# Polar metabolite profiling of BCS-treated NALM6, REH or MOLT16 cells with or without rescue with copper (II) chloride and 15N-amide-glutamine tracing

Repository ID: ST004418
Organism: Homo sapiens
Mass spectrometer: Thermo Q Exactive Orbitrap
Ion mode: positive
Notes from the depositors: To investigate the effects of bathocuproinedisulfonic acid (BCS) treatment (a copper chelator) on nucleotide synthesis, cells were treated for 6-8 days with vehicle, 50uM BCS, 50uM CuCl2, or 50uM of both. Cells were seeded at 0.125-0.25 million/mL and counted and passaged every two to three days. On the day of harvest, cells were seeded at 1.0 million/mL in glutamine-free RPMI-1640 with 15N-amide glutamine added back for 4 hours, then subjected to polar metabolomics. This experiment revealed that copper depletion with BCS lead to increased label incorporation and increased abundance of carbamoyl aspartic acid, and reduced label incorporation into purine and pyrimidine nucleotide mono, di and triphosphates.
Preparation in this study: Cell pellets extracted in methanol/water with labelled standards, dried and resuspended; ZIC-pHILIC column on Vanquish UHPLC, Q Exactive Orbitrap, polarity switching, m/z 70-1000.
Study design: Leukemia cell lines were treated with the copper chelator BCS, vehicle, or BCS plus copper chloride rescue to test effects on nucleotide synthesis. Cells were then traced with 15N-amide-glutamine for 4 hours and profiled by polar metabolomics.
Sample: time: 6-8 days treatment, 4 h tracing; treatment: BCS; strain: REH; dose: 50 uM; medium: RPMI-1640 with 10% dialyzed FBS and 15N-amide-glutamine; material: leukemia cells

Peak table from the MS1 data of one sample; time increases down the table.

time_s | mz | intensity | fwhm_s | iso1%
153 | 690.538 | 1.3e5 | 6 | -
154 | 249.086 | 3.1e5 | 21 | -
154 | 300.070 | 2.5e5 | 37 | -
154 | 213.099 | 2.4e5 | 28 | -
154 | 385.095 | 2.1e5 | 32 | -
154 | 378.074 | 1.4e5 | 45 | -
154 | 128.107 | 1.2e5 | 9 | -
156 | 377.094 | 7.9e5 | 31 | -
156 | 271.054 | 2.6e5 | 29 | -
156 | 181.026 | 1.8e5 | 23 | -
156 | 281.139 | 1.4e5 | 9 | -
157 | 431.035 | 7.1e5 | 34 | -
157 | 239.085 | 5.5e5 | 32 | -
157 | 239.079 | 4.7e5 | 29 | -
157 | 169.086 | 3.6e5 | 34 | -
157 | 193.078 | 3.1e5 | 35 | -
157 | 260.063 | 1.5e5 | 10 | -
158 | 221.092 | 2.2e5 | 38 | -
158 | 478.091 | 2.0e5 | 43 | -
158 | 226.082 | 1.7e5 | 23 | -
160 | 167.088 | 3.7e5 | 28 | -
160 | 295.091 | 2.8e5 | 48 | -
160 | 138.092 | 2.5e5 | 50 | -
160 | 506.257 | 1.1e5 | 13 | -
161 | 347.079 | 6.2e5 | 25 | -
161 | 168.123 | 3.2e5 | 28 | -
161 | 229.070 | 3.2e5 | 28 | -
161 | 194.081 | 2.8e5 | 18 | -
161 | 387.111 | 2.7e5 | 29 | -
161 | 387.089 | 2.2e5 | 35 | -
161 | 373.062 | 1.6e5 | 13 | -
163 | 279.096 | 7.3e5 | 37 | 28
163 | 389.105 | 3.3e5 | 32 | -
163 | 180.175 | 1.4e5 | 25 | -
163 | 305.249 | 1.4e5 | 18 | -
163 | 155.107 | 1.1e5 | 18 | -
163 | 294.115 | 1.1e5 | 12 | -
163 | 194.118 | 1.0e5 | 13 | -
164 | 251.102 | 5.7e5 | 32 | -
164 | 225.087 | 4.5e5 | 48 | -
